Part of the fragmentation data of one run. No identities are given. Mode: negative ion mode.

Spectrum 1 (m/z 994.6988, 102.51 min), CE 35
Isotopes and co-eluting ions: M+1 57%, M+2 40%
960.723 18
959.679 100
958.886 53
797.653 3

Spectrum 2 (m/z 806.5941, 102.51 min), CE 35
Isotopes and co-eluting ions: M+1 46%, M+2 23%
770.681 100
770.065 10
608.792 3
590.665 4

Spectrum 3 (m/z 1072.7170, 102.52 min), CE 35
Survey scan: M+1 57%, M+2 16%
1057.734 19
1056.604 13
1055.155 42
1054.272 87
1043.286 15
1036.016 62
1028.012 16
1026.904 14
1025.896 51
1014.636 65
1013.651 100
998.234 73
993.773 13
986.011 15
984.840 16
976.447 12
933.597 12
889.054 36
832.491 12
827.670 29
814.213 11
773.489 21
771.352 16
770.733 50
692.757 18
609.619 11
467.223 13
339.418 9

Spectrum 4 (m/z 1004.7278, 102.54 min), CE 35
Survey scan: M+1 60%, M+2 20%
986.850 22
968.338 100
944.348 13
881.218 13
868.981 5
758.641 37
607.718 12

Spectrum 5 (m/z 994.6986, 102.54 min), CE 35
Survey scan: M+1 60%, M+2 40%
959.601 27
958.642 100
796.672 3
778.582 2

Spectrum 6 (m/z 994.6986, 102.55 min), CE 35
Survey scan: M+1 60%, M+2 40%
960.713 13
959.662 100
958.801 34
797.654 3
796.625 2
779.511 2

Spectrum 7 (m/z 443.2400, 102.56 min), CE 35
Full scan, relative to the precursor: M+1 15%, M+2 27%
425.468 48
424.448 53
413.098 12
411.232 6
407.445 62
406.795 17
406.137 7
405.330 8
399.383 42
398.278 37
397.342 7
396.281 16
390.825 20
389.371 28
387.374 100
382.440 14
381.316 11
341.685 6
337.413 18
327.405 9
303.365 6
292.929 6
261.182 6
257.243 16
230.980 5
193.211 6
179.050 9
150.941 5

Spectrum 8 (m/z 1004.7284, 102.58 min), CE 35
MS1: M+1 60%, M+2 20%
987.194 8
986.548 52
968.660 100
962.776 7
960.589 32
946.959 6
944.182 13
916.025 8
875.290 24
848.460 37
806.611 23
801.431 11

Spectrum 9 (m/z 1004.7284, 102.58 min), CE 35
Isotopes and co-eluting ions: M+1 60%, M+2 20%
988.636 88
970.713 86
968.723 100
961.999 19
947.874 13
946.602 11
945.113 3
942.601 9
928.875 4
921.132 6
916.668 12
891.143 15
878.523 17
875.051 27
857.505 15
824.493 16
788.553 5
777.754 38
743.959 16
732.672 13
678.310 8
445.848 7
351.717 13

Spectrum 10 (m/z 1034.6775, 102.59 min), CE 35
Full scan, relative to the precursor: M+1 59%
1016.612 100
998.636 11
859.637 2
794.542 2
776.508 4
692.590 21
665.547 2
452.369 6
339.249 5

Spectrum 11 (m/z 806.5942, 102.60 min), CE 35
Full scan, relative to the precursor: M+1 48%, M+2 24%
771.677 34
770.561 100
590.709 3

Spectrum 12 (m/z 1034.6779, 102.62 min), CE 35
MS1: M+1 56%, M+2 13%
1016.620 100
998.633 15
859.672 3
794.496 3
776.532 2
692.681 19
665.460 2
452.498 5
339.262 4

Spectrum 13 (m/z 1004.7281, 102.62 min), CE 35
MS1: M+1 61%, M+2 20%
988.676 94
985.860 11
971.144 20
970.492 100
968.563 67
962.770 6
938.852 5
889.936 7
859.172 5
848.568 6
811.871 4
806.530 20
761.982 4
749.223 11
745.876 10
683.453 5
678.570 16
627.840 3
540.230 4
538.523 9
424.324 14

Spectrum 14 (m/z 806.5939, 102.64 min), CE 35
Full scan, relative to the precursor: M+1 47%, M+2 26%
771.606 27
770.544 100
590.665 2

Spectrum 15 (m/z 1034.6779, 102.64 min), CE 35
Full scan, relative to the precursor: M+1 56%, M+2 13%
1017.638 100
1016.623 93
999.730 15
998.645 10
859.695 2
795.527 2
794.520 3
776.412 3
693.567 11
692.581 18
666.620 2
665.516 3
453.395 3
452.404 5
339.250 5

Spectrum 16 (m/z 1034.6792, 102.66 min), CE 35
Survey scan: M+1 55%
1016.602 100
998.596 12
794.611 2
790.416 3
776.539 2
692.647 18
665.527 2
452.386 4
339.258 5

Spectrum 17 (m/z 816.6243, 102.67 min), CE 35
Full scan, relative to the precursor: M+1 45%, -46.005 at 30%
798.807 50
798.034 43
789.109 16
786.441 47
780.219 54
778.618 16
772.477 50
771.573 53
762.648 35
756.861 23
753.712 37
718.840 18
711.024 42
701.640 17
690.615 17
689.506 11
684.264 12
654.591 31
635.576 100
560.399 12
537.484 19
468.445 25
465.654 16
440.501 22
429.310 11
412.466 17
282.259 11
278.910 34

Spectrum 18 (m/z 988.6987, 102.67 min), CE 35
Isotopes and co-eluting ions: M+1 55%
971.149 35
969.874 100
952.832 15
944.968 35
943.918 33
942.247 10
938.846 21
938.059 50
934.118 21
932.744 11
930.265 43
929.133 59
927.876 50
925.846 49
919.390 14
914.903 33
913.885 14
899.670 16
899.044 10
891.198 56
865.541 10
772.502 16
723.676 55
707.099 14
705.858 10
647.585 19
472.496 21
420.081 32

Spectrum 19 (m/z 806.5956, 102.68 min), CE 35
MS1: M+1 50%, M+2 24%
771.585 29
770.565 100
590.660 3

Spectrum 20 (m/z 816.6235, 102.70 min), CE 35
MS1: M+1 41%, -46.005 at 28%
801.974 63
800.139 100
798.773 17
797.879 91
788.451 26
786.038 17
780.654 96
779.363 23
778.054 21
774.678 11
772.797 22
772.100 40
755.861 12
754.739 40
744.644 41
743.825 24
737.541 11
717.283 17
706.602 15
702.872 14
659.920 25
652.686 39
548.506 19
543.614 11
440.331 11
439.436 48
436.782 13
394.483 20

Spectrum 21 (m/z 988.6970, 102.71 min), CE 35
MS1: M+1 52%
971.064 100
970.065 88
957.847 15
951.713 47
950.367 17
945.181 35
944.400 83
943.357 19
929.807 69
928.181 18
927.557 89
924.891 29
920.649 49
912.287 29
898.778 15
897.603 13
872.365 20
861.088 64
817.334 16
806.070 65
795.906 24
771.422 50
711.647 36
704.612 16
703.474 33
681.422 36
467.882 13
440.674 75

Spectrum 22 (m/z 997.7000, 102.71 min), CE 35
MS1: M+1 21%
961.654 7
960.646 62
959.670 31
958.632 100
796.695 4
778.471 3

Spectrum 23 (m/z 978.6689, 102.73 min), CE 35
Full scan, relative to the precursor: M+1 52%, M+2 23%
942.573 100
780.488 3
762.589 4

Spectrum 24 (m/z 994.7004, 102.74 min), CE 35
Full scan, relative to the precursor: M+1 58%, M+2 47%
958.588 100
796.701 4
778.552 4

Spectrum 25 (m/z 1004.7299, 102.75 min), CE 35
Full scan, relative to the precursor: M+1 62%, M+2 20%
988.066 6
987.432 6
986.517 10
969.652 100
968.712 18
961.053 4
945.833 4
944.854 10
942.241 9
899.023 7
803.219 5
789.672 2
788.093 6
736.783 2
612.389 9
572.646 3
451.129 7

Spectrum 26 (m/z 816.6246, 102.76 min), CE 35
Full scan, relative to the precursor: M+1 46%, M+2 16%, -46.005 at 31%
799.092 15
798.206 86
789.013 16
785.748 41
772.971 18
771.819 100
770.915 13
760.595 28
758.156 26
755.774 14
745.571 26
743.631 53
741.792 6
733.921 31
727.711 16
717.843 31
700.533 8
692.905 8
691.989 10
665.236 7
654.852 23
618.017 8
598.872 19
565.339 9
560.554 8
440.679 33
376.326 19
344.259 39

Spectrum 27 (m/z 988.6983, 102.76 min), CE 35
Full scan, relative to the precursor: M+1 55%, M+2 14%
971.788 24
970.235 20
946.948 31
943.901 100
943.024 47
942.109 54
932.798 28
929.936 33
927.739 44
926.159 40
913.902 16
887.333 56
869.798 41
864.705 28
843.504 17
841.432 19
815.948 45
806.710 17
805.712 15
769.770 39
729.135 31
720.055 25
656.379 26
630.751 23
630.090 25
606.793 39
420.395 16
393.860 14

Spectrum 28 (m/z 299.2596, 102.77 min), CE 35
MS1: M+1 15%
285.217 3
282.992 9
282.117 11
281.315 100
269.109 3
257.171 4
255.301 35
254.267 43
252.207 11
241.218 3
237.179 10
201.177 6
187.206 7
185.060 2
183.894 3
183.120 3
173.213 4
123.115 3
88.884 2

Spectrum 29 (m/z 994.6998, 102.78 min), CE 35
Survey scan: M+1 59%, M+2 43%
958.602 100
796.705 3
778.636 3

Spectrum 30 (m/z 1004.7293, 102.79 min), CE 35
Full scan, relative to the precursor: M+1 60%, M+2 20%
987.926 23
987.058 9
969.661 100
969.041 21
963.756 4
962.557 3
947.064 13
946.045 3
921.137 2
847.107 2
776.086 4
741.678 7
738.037 3
715.827 3
702.117 5
693.864 2
645.887 6

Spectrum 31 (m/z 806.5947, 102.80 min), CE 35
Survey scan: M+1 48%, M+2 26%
772.575 11
771.619 100
770.749 48
591.615 3
542.503 2

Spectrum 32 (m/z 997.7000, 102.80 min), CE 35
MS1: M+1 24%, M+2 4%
961.601 9
960.611 59
959.646 33
958.653 100
796.702 2
778.562 2

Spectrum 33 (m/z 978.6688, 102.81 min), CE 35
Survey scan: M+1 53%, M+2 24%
942.522 100
780.612 3
762.508 4

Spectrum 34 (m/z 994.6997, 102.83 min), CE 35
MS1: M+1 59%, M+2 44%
958.600 100
796.711 4
778.608 3

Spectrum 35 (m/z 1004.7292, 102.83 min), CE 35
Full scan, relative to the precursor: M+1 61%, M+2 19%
989.196 5
988.149 7
986.313 13
985.431 10
977.241 3
975.795 5
970.180 2
969.488 100
965.934 11
942.807 9
917.644 3
913.186 2
892.674 3
875.875 7
847.854 2
846.245 7
831.152 3
816.523 5
807.451 4
789.547 10
788.157 17
762.154 8
711.383 3
698.738 3
633.589 6
533.411 3
515.428 4
438.464 6

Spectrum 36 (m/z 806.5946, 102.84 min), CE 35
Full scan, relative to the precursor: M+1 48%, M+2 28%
772.585 18
771.585 100
770.587 41
591.705 3
542.424 2

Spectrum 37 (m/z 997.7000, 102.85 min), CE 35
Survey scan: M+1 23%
961.645 8
960.696 54
959.805 38
958.627 100
796.524 3
778.575 2

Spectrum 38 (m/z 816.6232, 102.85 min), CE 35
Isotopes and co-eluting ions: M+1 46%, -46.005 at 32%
799.993 100
799.053 38
790.481 15
788.053 31
783.473 26
781.330 34
779.311 48
774.249 33
771.897 64
760.060 26
757.817 14
741.933 19
739.078 7
729.824 12
725.217 12
705.962 42
676.076 14
664.167 18
655.139 14
591.909 16
578.640 11
493.322 10
475.661 9
473.280 10
411.247 14
395.853 11
394.389 82
281.229 11

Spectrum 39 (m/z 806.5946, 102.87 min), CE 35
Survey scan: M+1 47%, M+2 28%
770.608 100
590.679 4

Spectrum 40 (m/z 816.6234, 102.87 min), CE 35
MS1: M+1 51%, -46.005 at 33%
799.916 82
798.801 17
797.187 13
781.573 68
779.534 23
773.819 100
771.908 25
763.591 10
761.011 14
759.784 34
755.599 11
732.317 16
702.664 11
687.512 15
655.687 11
647.512 15
636.616 33
617.721 10
607.494 13
603.719 25
590.435 16
577.548 16
536.652 15
533.825 41
479.435 14
396.387 11
395.475 20
394.452 52

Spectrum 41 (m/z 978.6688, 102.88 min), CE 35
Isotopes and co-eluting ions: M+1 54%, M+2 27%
942.577 100
780.520 3
762.414 2

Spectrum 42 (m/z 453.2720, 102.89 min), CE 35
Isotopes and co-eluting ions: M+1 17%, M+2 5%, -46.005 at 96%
435.475 6
434.815 5
409.429 3
408.203 2
407.346 100

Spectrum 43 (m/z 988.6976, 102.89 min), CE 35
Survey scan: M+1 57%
971.893 52
971.081 100
953.738 30
946.700 67
945.097 19
943.879 26
942.661 19
931.040 49
928.945 44
921.183 59
898.854 31
887.023 35
875.549 56
865.715 32
861.678 44
858.297 11
831.621 20
809.558 13
798.490 34
792.548 34
719.042 10
708.774 18
707.090 27
705.497 17
663.327 13
649.510 46
637.484 49
413.485 11

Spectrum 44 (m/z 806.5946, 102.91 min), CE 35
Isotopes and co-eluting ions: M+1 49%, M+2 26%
770.557 100
608.760 3
590.623 3

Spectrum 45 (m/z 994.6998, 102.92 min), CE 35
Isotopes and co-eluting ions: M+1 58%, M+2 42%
959.612 18
958.651 100
796.624 2
778.636 2

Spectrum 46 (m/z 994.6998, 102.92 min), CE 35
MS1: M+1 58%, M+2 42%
960.632 17
959.626 100
958.677 34
797.611 3

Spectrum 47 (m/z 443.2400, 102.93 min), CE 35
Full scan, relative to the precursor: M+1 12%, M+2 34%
425.401 100
424.377 46
413.824 13
407.355 62
400.316 15
398.874 17
397.462 10
393.279 13
387.263 94
383.126 38
382.349 21
380.351 71
375.204 12
353.432 24
341.065 12
333.325 17
325.691 27
273.314 15
272.271 69
271.135 14
257.247 21
243.234 21
240.183 15
229.067 13
221.019 17
187.056 25
179.092 11
177.973 21

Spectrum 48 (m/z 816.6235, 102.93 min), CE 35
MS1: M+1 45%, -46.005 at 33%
800.701 14
799.956 100
799.230 15
782.122 12
781.335 45
779.661 78
778.648 8
773.790 97
759.290 8
758.067 8
757.053 13
756.038 79
745.128 11
744.149 14
738.134 12
727.124 6
663.493 60
654.624 9
617.372 20
611.200 8
581.128 9
554.435 14
553.572 15
528.478 21
493.421 25
394.320 74
295.154 17
285.162 18

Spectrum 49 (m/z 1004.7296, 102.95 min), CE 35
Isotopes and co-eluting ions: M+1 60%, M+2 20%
986.887 8
985.805 24
977.139 5
968.612 100
961.392 2
944.534 13
926.850 5
883.094 15
862.888 4
760.702 5
730.002 7
680.708 4
664.272 3
578.127 2
432.771 6

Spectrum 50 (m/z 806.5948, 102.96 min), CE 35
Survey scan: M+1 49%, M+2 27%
770.564 100
590.679 3

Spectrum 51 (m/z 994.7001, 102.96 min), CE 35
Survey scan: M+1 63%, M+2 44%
959.585 27
958.633 100
796.664 3
778.591 2

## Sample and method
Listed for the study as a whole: food metagenome, blank sample
Instrument: LTQ-FT (Thermo Fisher Scientific)
Run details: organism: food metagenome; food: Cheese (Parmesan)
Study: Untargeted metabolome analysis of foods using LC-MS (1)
